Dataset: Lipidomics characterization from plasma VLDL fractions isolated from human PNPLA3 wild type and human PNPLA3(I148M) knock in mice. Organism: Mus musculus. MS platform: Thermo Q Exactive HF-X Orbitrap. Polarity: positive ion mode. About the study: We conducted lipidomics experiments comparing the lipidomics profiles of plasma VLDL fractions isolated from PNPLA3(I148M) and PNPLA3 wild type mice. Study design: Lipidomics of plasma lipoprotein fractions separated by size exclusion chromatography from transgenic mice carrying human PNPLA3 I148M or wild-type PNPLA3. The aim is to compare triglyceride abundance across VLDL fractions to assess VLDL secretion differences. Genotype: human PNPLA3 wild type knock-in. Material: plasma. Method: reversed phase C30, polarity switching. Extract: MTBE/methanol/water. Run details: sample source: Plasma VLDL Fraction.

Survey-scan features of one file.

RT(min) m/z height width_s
13.29 302.234 1.5e5 7
13.29 295.213 1.4e5 64
13.29 293.209 1.2e5 39
13.29 706.594 1.2e5 10
13.29 293.197 1.1e5 10
13.29 331.209 1.1e5 15
13.30 313.198 1.6e5 78
13.30 343.045 1.5e5 158
13.30 297.203 1.4e5 113
13.30 255.145 1.4e5 103
13.30 240.153 1.2e5 20
13.30 367.171 1.2e5 8
13.30 431.217 1.2e5 6
13.32 233.154 1.1e5 4
13.33 689.643 1.4e5 38
13.35 735.638 2.4e5 15
13.35 280.176 1.4e5 83
13.35 343.245 1.1e5 6
13.35 275.146 1.0e5 11
13.36 203.150 1.7e5 125
13.36 315.122 1.7e5 166
13.36 536.613 1.5e5 7
13.36 366.139 1.4e5 81
13.36 578.571 1.2e5 27
13.38 277.202 1.0e5 17
13.39 667.663 1.6e5 61
13.39 283.213 1.4e5 15
13.39 211.169 1.1e5 11
13.39 645.498 1.0e5 6
13.41 682.541 3.0e5 5
13.41 254.161 1.8e5 75
13.41 256.191 1.2e5 15
13.41 226.012 1.1e5 6
13.41 335.219 1.1e5 17
13.41 271.188 1.0e5 10
13.41 432.238 1.0e5 12
13.42 1072.309 1.7e5 4
13.44 381.340 1.1e5 10
13.44 740.701 1.0e5 8
13.45 307.031 1.3e5 30
13.45 240.170 1.0e5 12
13.46 257.161 1.8e5 74
13.46 277.069 1.4e5 68
13.46 679.635 1.3e5 19
13.46 208.133 1.0e5 27
13.46 215.175 1.0e5 22
13.49 668.618 2.6e5 21
13.49 364.305 1.4e5 16
13.49 270.156 1.0e5 24
13.51 733.548 2.7e5 9
13.51 228.117 1.5e5 70
13.51 331.031 1.4e5 59
13.51 295.249 1.2e5 7
13.51 204.124 1.1e5 57
13.53 710.561 3.0e5 6
13.53 252.145 1.8e5 96
13.53 420.332 1.6e5 193
13.53 329.029 1.5e5 75
13.53 333.240 1.4e5 234
13.53 251.223 1.2e5 27
13.53 339.214 1.2e5 53
13.53 665.600 1.2e5 11
13.53 224.918 1.1e5 39
13.54 453.398 1.6e5 270
13.54 274.201 1.6e5 254
13.54 227.100 1.3e5 58
13.54 251.125 1.2e5 73
13.54 307.249 1.2e5 20
13.54 256.087 1.2e5 20
13.54 340.332 1.1e5 19
13.54 747.566 1.1e5 8
13.54 478.481 1.1e5 9
13.54 353.193 1.1e5 5
13.54 392.288 1.0e5 22
13.56 421.352 1.3e5 20
13.56 577.512 1.2e5 26
13.56 767.629 1.2e5 6
13.56 210.099 1.1e5 7
13.56 321.264 1.0e5 31
13.57 209.165 1.3e5 35
13.58 476.307 1.3e5 35
13.58 294.939 1.3e5 12
13.58 271.176 1.2e5 25
13.58 413.323 1.1e5 8
13.58 408.332 1.1e5 10
13.58 219.086 1.0e5 16
13.61 551.241 1.1e5 35
13.63 780.635 3.0e5 17
13.63 475.462 1.3e5 50
13.63 263.186 1.1e5 11
13.64 287.183 1.1e5 13
13.64 429.319 1.0e5 11
13.64 319.224 9.9e4 8
13.66 409.372 1.0e5 23
13.70 536.613 4.3e5 7
13.70 265.202 1.6e5 316
13.70 265.091 1.3e5 65
13.70 240.190 1.1e5 39
13.72 790.589 1.5e5 149
13.72 240.181 1.3e5 56
13.72 645.498 1.2e5 15
13.72 345.047 1.2e5 37
13.72 331.209 1.1e5 9
13.72 222.135 1.1e5 12
13.73 746.563 2.4e5 221
13.73 414.270 1.0e5 11
13.75 393.336 1.8e5 66
13.75 772.585 1.5e5 10
13.75 704.522 1.3e5 16
13.75 275.277 1.2e5 19
13.75 230.175 1.1e5 11
13.75 226.012 1.1e5 40
13.75 285.298 1.1e5 21
13.76 241.070 1.3e5 66
13.76 267.193 1.1e5 18
13.78 311.256 1.3e5 43
13.79 216.146 1.2e5 51
13.79 215.175 1.1e5 14
13.80 801.721 2.3e5 12
13.80 408.332 1.3e5 44
13.80 211.169 1.1e5 6
13.82 747.566 1.0e5 18
13.83 309.167 1.1e5 41
13.85 730.686 3.5e5 15
13.85 737.644 1.5e5 12
13.85 225.196 1.2e5 21
13.86 658.541 1.7e5 6
13.86 344.047 1.5e5 123
13.86 323.219 1.4e5 72
13.86 561.572 1.3e5 16
13.86 429.319 1.2e5 21
13.86 238.166 1.1e5 9
13.86 266.138 1.0e5 14
13.88 372.280 1.2e5 19
13.91 693.687 3.9e5 14
13.91 295.249 1.1e5 43
13.92 407.335 1.4e5 14
13.92 233.154 1.3e5 50
13.95 414.270 1.2e5 7
13.95 381.340 1.1e5 42
13.95 378.321 1.0e5 12
13.95 487.361 1.0e5 19
13.97 218.108 1.1e5 31
14.00 258.156 1.3e5 105
14.00 222.135 1.1e5 11
14.03 211.144 1.0e5 38
14.04 604.551 1.5e5 19
14.04 229.105 1.1e5 53
14.04 340.332 1.0e5 19
14.06 497.424 1.5e5 136
14.06 307.249 1.1e5 41
14.06 726.463 1.1e5 17
14.07 207.085 1.6e5 70
14.07 549.482 1.0e5 5
14.08 270.156 1.1e5 31
14.10 240.153 1.2e5 45
14.10 770.690 1.2e5 20
14.10 786.685 1.1e5 14
14.10 248.045 1.0e5 11
14.11 293.209 1.1e5 11
14.14 245.172 1.7e5 68
14.14 266.147 1.4e5 43
14.16 518.515 1.4e5 26
14.16 243.019 1.1e5 12
14.16 726.611 9.9e4 10
14.17 345.047 1.2e5 10
14.17 219.086 1.0e5 8
14.19 393.339 1.5e5 17
14.19 576.556 1.4e5 23
14.19 679.635 1.3e5 50
14.19 689.644 1.2e5 19
14.20 220.935 1.4e5 47
14.22 215.175 1.2e5 41
14.23 238.166 1.0e5 16
14.26 475.463 1.2e5 23
14.26 246.120 1.1e5 15
14.26 341.230 1.0e5 8
14.28 240.170 1.1e5 9
14.28 339.214 1.1e5 21
14.28 227.212 1.1e5 19
14.29 634.541 3.7e5 6
14.29 279.157 1.2e5 54
14.29 251.223 1.2e5 24
14.29 293.270 1.1e5 73
14.29 645.498 1.1e5 40
14.29 496.385 1.1e5 30
14.31 746.677 1.2e5 10
14.32 537.395 4.0e5 9
14.32 557.446 1.4e5 128
14.32 267.193 1.3e5 31
14.32 356.909 1.3e5 63
14.33 532.440 2.7e5 10
14.33 282.117 1.1e5 10
14.35 339.373 1.0e5 7
14.36 311.256 1.2e5 26
14.38 405.126 1.4e5 54
14.38 224.150 1.3e5 70
14.38 268.102 1.3e5 54
14.38 551.241 1.1e5 11
14.38 353.230 1.1e5 16
14.38 309.167 1.0e5 5
14.39 262.113 1.9e5 304
14.41 209.165 1.2e5 26
14.41 476.307 1.1e5 29
14.41 546.285 1.1e5 28
14.42 537.536 3.7e5 13
14.42 559.518 2.3e5 11
14.42 272.186 1.1e5 24
14.42 786.686 1.1e5 12
14.42 227.101 1.1e5 8
14.44 235.130 2.5e5 313
14.44 595.523 1.4e5 150
14.44 503.493 1.2e5 54
14.45 478.481 1.4e5 53
14.45 215.220 1.2e5 15
14.45 726.463 1.0e5 6
14.45 331.209 1.0e5 11
14.47 538.539 1.7e5 13
14.47 665.598 1.4e5 19
14.47 343.246 1.1e5 8
14.47 222.171 1.1e5 5
14.47 251.459 1.1e5 6
14.48 226.012 1.4e5 40
14.48 243.019 1.1e5 17
14.48 235.191 1.0e5 20
14.50 1067.945 2.7e5 8
14.50 245.971 1.7e5 9
14.50 246.214 1.7e5 7
14.50 294.228 1.4e5 87
14.50 224.917 1.4e5 18
14.50 429.319 1.2e5 9
14.50 251.710 1.0e5 5
14.51 1068.943 4.5e5 7
14.51 1003.842 4.3e5 11
14.51 245.963 2.6e5 9
14.51 1158.013 2.5e5 7
14.51 1096.971 1.5e5 7
14.51 356.285 1.3e5 69
14.51 246.222 1.3e5 6
14.51 1113.968 1.3e5 6
14.51 1053.928 1.2e5 7
14.51 331.031 1.2e5 12
14.51 1112.968 1.1e5 6
14.51 219.086 1.1e5 14
14.53 1041.929 2.9e5 11
14.53 413.324 1.0e5 13
14.54 998.887 2.3e5 9
14.54 961.891 1.8e5 6
14.54 542.427 1.5e5 73
14.55 1007.944 2.1e5 8
14.55 1048.973 1.5e5 5
14.55 1051.970 1.5e5 5
14.55 1022.961 1.3e5 7
14.57 668.618 1.2e5 40
14.57 381.340 1.1e5 9
14.57 364.305 1.0e5 23
14.57 293.197 1.0e5 9
14.58 277.202 1.0e5 9
14.60 730.682 1.3e5 23
14.60 266.223 1.2e5 13
14.63 288.922 2.1e5 112
14.63 414.270 1.0e5 27
14.64 343.224 1.2e5 95
14.66 378.321 1.3e5 23
14.66 338.217 1.2e5 91
14.66 248.045 1.2e5 20
14.66 265.091 1.1e5 17
14.66 263.186 1.0e5 10
14.69 240.171 1.2e5 16
14.69 679.635 1.1e5 19
14.70 560.525 2.2e5 18
14.70 625.577 2.1e5 12
14.70 240.190 1.3e5 50
14.70 256.191 1.3e5 89
14.70 665.599 1.2e5 21
14.70 768.554 1.2e5 5
14.70 246.120 1.2e5 31
14.70 219.086 1.1e5 7
14.70 218.108 1.1e5 6
14.70 340.332 1.1e5 5
14.72 577.513 1.2e5 67
14.72 329.029 1.2e5 23
14.72 393.336 1.2e5 24
14.72 223.070 1.1e5 28
14.72 212.176 1.1e5 14
14.72 339.051 1.0e5 10
14.72 629.504 1.0e5 18
14.73 271.176 1.3e5 19
14.73 564.537 1.3e5 12
14.73 266.147 1.1e5 17
14.73 744.673 1.1e5 31
14.75 684.557 1.9e5 5
14.76 647.559 3.4e5 12
14.76 390.298 1.4e5 23
14.76 251.223 1.2e5 25
14.76 345.047 1.1e5 15
14.78 565.480 1.3e5 10
14.78 233.154 1.3e5 35
14.81 214.180 1.4e5 124
14.81 335.219 1.1e5 22
14.82 496.385 1.2e5 20
14.82 265.177 1.0e5 12
14.82 364.305 1.0e5 20
14.82 339.373 1.0e5 7
14.84 293.209 1.2e5 52
14.85 251.125 1.2e5 22
14.85 356.909 1.2e5 29
14.85 207.149 1.1e5 22
14.87 204.124 1.2e5 56
14.87 249.146 1.1e5 11
14.87 429.319 1.1e5 10
14.88 637.625 1.4e5 45
14.88 335.255 1.1e5 8
14.90 246.243 1.3e5 58
14.93 744.554 2.2e5 11
14.93 372.280 1.2e5 23
14.97 277.069 1.4e5 104
14.97 293.197 1.0e5 6
14.98 222.135 1.5e5 101
14.98 285.298 1.2e5 19
14.98 219.086 1.2e5 14
14.98 263.187 1.1e5 4
14.98 215.175 1.1e5 16
15.00 309.167 1.1e5 15
15.01 785.233 2.5e5 6
15.01 714.659 1.1e5 19
15.03 532.530 1.8e5 30
15.04 267.193 1.3e5 75
15.04 536.505 1.2e5 11
15.04 534.544 1.2e5 24
15.04 405.126 1.2e5 43
15.04 302.305 1.1e5 7
15.04 238.166 1.1e5 8
15.04 345.047 1.0e5 11
15.06 619.596 1.1e5 20
15.06 355.245 1.0e5 13
15.07 812.617 2.9e5 11
15.07 223.070 1.3e5 11
15.09 381.149 1.2e5 13
15.09 392.288 1.2e5 4
15.09 339.052 1.1e5 12
15.10 240.153 1.5e5 93
15.10 224.916 1.1e5 24
15.15 203.150 1.4e5 144
15.15 275.277 1.0e5 12
15.16 302.234 1.4e5 175
15.16 372.280 1.0e5 11
15.18 275.117 3.0e5 9
15.18 242.035 2.5e5 17
15.18 393.339 2.3e5 7
15.18 256.087 2.2e5 19
15.18 243.019 1.8e5 51
15.18 226.012 1.7e5 11
15.18 270.156 1.2e5 25
15.18 475.463 1.2e5 72
15.18 207.149 1.0e5 29
15.19 601.472 1.4e5 136
15.19 240.170 1.2e5 41
15.19 668.618 1.1e5 20
15.19 277.202 1.1e5 26
15.19 341.157 1.0e5 19
15.21 258.156 1.4e5 90
15.21 283.187 1.3e5 159
15.21 241.070 1.3e5 6
15.21 660.557 1.2e5 5
15.21 279.157 1.2e5 48
15.21 227.212 1.1e5 13
15.22 264.181 1.2e5 15
15.22 577.513 1.0e5 9
15.25 542.427 1.3e5 46
15.25 329.029 1.0e5 14
15.28 254.169 1.2e5 13
15.28 209.165 1.2e5 93
15.29 208.133 1.0e5 30
15.31 216.146 1.2e5 100
15.31 429.319 1.2e5 41
15.32 282.118 9.9e4 9
15.35 689.643 1.0e5 17
15.37 330.031 1.4e5 62
15.37 221.101 1.1e5 19
15.37 337.160 1.1e5 8
15.38 293.270 1.2e5 58
15.38 295.249 1.1e5 70
15.38 364.305 1.1e5 13
15.38 240.181 1.0e5 8
15.40 381.340 1.2e5 54
15.40 329.029 1.1e5 28
15.41 251.125 1.2e5 30
15.41 249.146 1.1e5 41
15.41 344.047 1.1e5 5
15.43 476.307 1.2e5 52
15.43 256.191 1.1e5 41
15.43 378.321 1.0e5 5
15.46 245.172 1.8e5 144
15.46 407.335 1.3e5 7
15.46 629.503 1.1e5 20
15.47 331.209 1.2e5 25
15.47 313.996 1.0e5 24
15.49 786.685 1.3e5 29
15.49 338.217 1.2e5 68
